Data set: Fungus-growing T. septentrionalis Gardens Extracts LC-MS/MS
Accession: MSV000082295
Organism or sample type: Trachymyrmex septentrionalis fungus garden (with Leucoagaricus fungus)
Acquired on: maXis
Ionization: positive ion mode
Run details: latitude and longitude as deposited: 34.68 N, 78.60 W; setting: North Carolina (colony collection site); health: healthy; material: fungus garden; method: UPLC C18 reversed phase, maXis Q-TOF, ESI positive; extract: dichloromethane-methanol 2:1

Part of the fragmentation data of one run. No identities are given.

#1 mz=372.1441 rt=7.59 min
119.085   4 / 163.109   9 / 165.973   4 / 166.985   18 / 167.987   4 / 191.141   14 / 228.135   3 / 260.017   43 / 260.065   5 / 261.020   7 / 262.018   3 / 283.273   4 / 316.027   4 / 316.081   100 / 317.045   4 / 317.091   9 / 318.077   11 / 372.139   84

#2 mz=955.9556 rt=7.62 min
581.239   26 / 582.245   7 / 583.236   3 / 637.300   100 / 638.308   41 / 639.309   7 / 659.287   3 / 951.614   4

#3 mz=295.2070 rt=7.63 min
100.080   7 / 105.074   8 / 111.080   4 / 113.100   3 / 119.087   4 / 131.090   5 / 143.088   5 / 161.096   12 / 161.135   4 / 174.100   4 / 189.127   3 / 190.128   6 / 201.129   9 / 217.162   100 / 217.199   4 / 218.169   15 / 283.034   4 / 295.206   56

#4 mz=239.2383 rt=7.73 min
95.086   100 / 98.985   19 / 105.072   15 / 107.053   15 / 115.059   15 / 115.965   10 / 126.048   18 / 132.059   21 / 133.066   43 / 133.107   14 / 146.071   13 / 161.075   21 / 161.099   50 / 162.103   31 / 168.099   9 / 181.099   14 / 191.087   16 / 209.098   10

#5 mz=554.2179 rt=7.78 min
105.072   3 / 161.099   16 / 225.093   4 / 239.144   100 / 240.146   19 / 316.080   4 / 356.113   4 / 554.211   16

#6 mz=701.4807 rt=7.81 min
139.113   4 / 239.156   4 / 271.215   4 / 282.281   4 / 283.276   4 / 284.308   3 / 310.318   5 / 321.142   4 / 327.088   6 / 393.217   3 / 425.398   4 / 572.398   4 / 579.357   3 / 659.282   13 / 660.307   4 / 698.446   5 / 699.508   4 / 701.482   100

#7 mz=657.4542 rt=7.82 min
97.070   1 / 115.088   2 / 126.034   1 / 135.090   1 / 309.285   1 / 310.281   1 / 311.290   1 / 351.277   1 / 365.327   1 / 375.295   1 / 409.101   1 / 501.346   1 / 509.293   1 / 525.180   1 / 581.261   2 / 655.375   1 / 655.436   2 / 657.457   100

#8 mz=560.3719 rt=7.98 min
109.102   4 / 121.081   5 / 131.087   9 / 132.058   4 / 135.078   6 / 137.058   9 / 143.085   4 / 173.132   100 / 174.135   24 / 185.137   6 / 196.092   7 / 211.093   4 / 255.209   11 / 278.161   4 / 311.292   5 / 479.128   8 / 558.453   10 / 560.365   12

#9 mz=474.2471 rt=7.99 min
97.067   7 / 105.068   9 / 131.089   13 / 145.088   7 / 152.012   8 / 167.992   8 / 170.003   7 / 171.985   7 / 173.134   46 / 174.143   7 / 191.144   100 / 207.112   7 / 225.129   7 / 268.075   11 / 362.184   7 / 373.341   10 / 418.180   43 / 474.248   46

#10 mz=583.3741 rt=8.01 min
102.069   10 / 102.096   8 / 105.071   20 / 184.080   8 / 277.061   13 / 285.291   9 / 311.292   22 / 312.277   8 / 355.112   16 / 368.302   9 / 368.352   51 / 369.353   10 / 381.128   20 / 403.196   11 / 481.257   9 / 507.272   15 / 558.020   13 / 583.372   100

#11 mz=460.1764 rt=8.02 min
103.056   5 / 105.072   9 / 209.133   30 / 210.137   5 / 215.144   7 / 222.102   10 / 237.127   100 / 238.133   17 / 293.191   24 / 294.191   4 / 300.049   4 / 356.112   31 / 357.117   7 / 460.180   13

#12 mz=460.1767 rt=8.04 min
103.055   6 / 105.071   6 / 209.135   13 / 210.142   7 / 215.145   11 / 222.107   4 / 235.112   4 / 237.130   100 / 238.131   14 / 279.175   5 / 293.187   17 / 294.199   5 / 300.051   3 / 356.112   16 / 357.121   5 / 358.110   4 / 402.102   4 / 460.179   5
